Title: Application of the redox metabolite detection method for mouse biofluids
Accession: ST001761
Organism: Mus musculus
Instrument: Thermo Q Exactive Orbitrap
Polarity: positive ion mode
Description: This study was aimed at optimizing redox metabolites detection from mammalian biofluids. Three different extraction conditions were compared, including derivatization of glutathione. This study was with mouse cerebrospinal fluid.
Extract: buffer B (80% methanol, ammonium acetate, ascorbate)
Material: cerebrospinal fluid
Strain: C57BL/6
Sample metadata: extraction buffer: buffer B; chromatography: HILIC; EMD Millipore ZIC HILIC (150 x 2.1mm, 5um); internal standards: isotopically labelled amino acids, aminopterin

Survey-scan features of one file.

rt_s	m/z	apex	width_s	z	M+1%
217	255.033	6.0e4	14	-	-
217	185.100	5.0e4	18	-	-
217	151.060	4.9e4	20	-	-
217	121.076	4.9e4	24	-	-
217	171.185	4.6e4	68	-	-
217	378.357	4.2e4	128	-	-
217	253.139	2.8e4	9	-	-
217	99.055	2.6e4	18	-	-
217	131.086	2.3e4	26	-	-
217	226.097	2.1e4	11	-	-
218	185.084	7.6e4	21	-	-
218	133.049	5.5e4	17	-	-
218	274.092	3.0e4	20	-	-
218	139.075	2.5e4	24	-	-
218	792.704	2.2e4	11	-	-
220	825.771	4.8e4	27	-	-
220	120.067	3.6e4	20	-	-
220	229.235	2.9e4	21	-	-
221	185.085	7.3e4	15	-	-
221	185.101	6.4e4	17	-	-
221	246.961	3.9e4	12	-	-
221	128.071	3.6e4	26	-	-
221	178.035	3.3e4	27	-	-
221	271.109	3.1e4	8	-	-
221	186.185	2.9e4	9	-	-
221	138.055	2.8e4	42	-	-
221	197.154	2.6e4	29	-	-
223	186.089	7.8e4	17	-	-
223	286.103	7.3e4	21	-	-
223	252.969	4.8e4	11	-	-
223	262.092	4.4e4	53	-	-
223	74.094	4.0e4	39	-	-
223	113.076	3.8e4	15	-	-
223	173.092	3.8e4	15	-	-
223	256.092	3.7e4	29	-	-
223	280.104	3.6e4	15	-	-
223	283.092	2.9e4	11	-	-
224	864.798	5.9e4	163	-	-
224	556.441	4.6e4	198	-	-
224	601.522	3.7e4	140	-	-
224	301.102	3.4e4	27	-	-
224	685.201	3.1e4	54	-	-
224	211.088	2.8e4	9	-	-
224	337.143	2.6e4	17	-	-
224	145.097	2.6e4	14	-	-
224	223.063	2.5e4	9	-	-
224	112.051	2.4e4	11	-	-
226	209.102	4.4e4	12	-	-
226	186.076	4.2e4	48	-	-
226	113.039	4.2e4	9	-	-
226	496.420	3.7e4	133	-	-
226	335.108	3.2e4	14	-	-
227	862.783	5.0e4	91	-	-
227	156.077	4.3e4	21	-	-
227	426.209	3.5e4	32	-	-
227	233.174	3.5e4	63	-	-
227	811.755	2.8e4	45	-	-
229	109.076	5.7e4	18	-	-
229	588.446	4.6e4	164	-	-
229	350.071	3.6e4	12	-	-
229	259.165	3.4e4	15	-	-
229	273.253	3.1e4	47	-	-
229	277.237	2.8e4	17	-	-
229	332.999	2.3e4	6	-	-
229	122.060	2.2e4	9	-	-
230	266.024	6.6e4	20	-	-
230	303.082	5.9e4	18	-	-
230	74.098	5.9e4	17	-	-
230	440.139	5.4e4	23	-	-
230	452.394	4.8e4	83	-	-
230	364.136	4.5e4	311	-	-
230	326.378	4.5e4	118	-	-
230	226.071	4.3e4	29	-	-
230	752.512	4.2e4	8	-	-
230	412.108	4.2e4	24	-	-
230	149.013	4.0e4	41	-	-
230	174.076	3.8e4	20	-	-
230	370.431	3.7e4	113	-	-
230	360.977	3.4e4	47	-	-
230	150.055	3.2e4	12	-	-
230	232.154	3.1e4	17	-	-
230	178.986	3.1e4	36	-	-
230	540.447	2.8e4	9	-	-
230	221.003	2.7e4	12	-	-
230	444.404	2.7e4	29	-	-
230	171.040	2.6e4	8	-	-
230	186.196	2.5e4	39	-	-
230	333.045	2.5e4	12	-	-
232	168.065	4.8e4	24	-	-
232	476.321	4.7e4	155	-	-
232	489.360	4.1e4	177	-	-
232	236.059	4.1e4	45	-	-
232	270.315	3.8e4	104	-	-
232	183.149	3.6e4	11	-	-
232	483.408	2.9e4	26	-	-
232	125.096	2.6e4	36	-	-
232	169.086	2.0e4	14	-	-
233	900.800	6.2e4	143	-	-
233	126.055	4.9e4	81	-	-
233	875.787	4.4e4	122	-	-
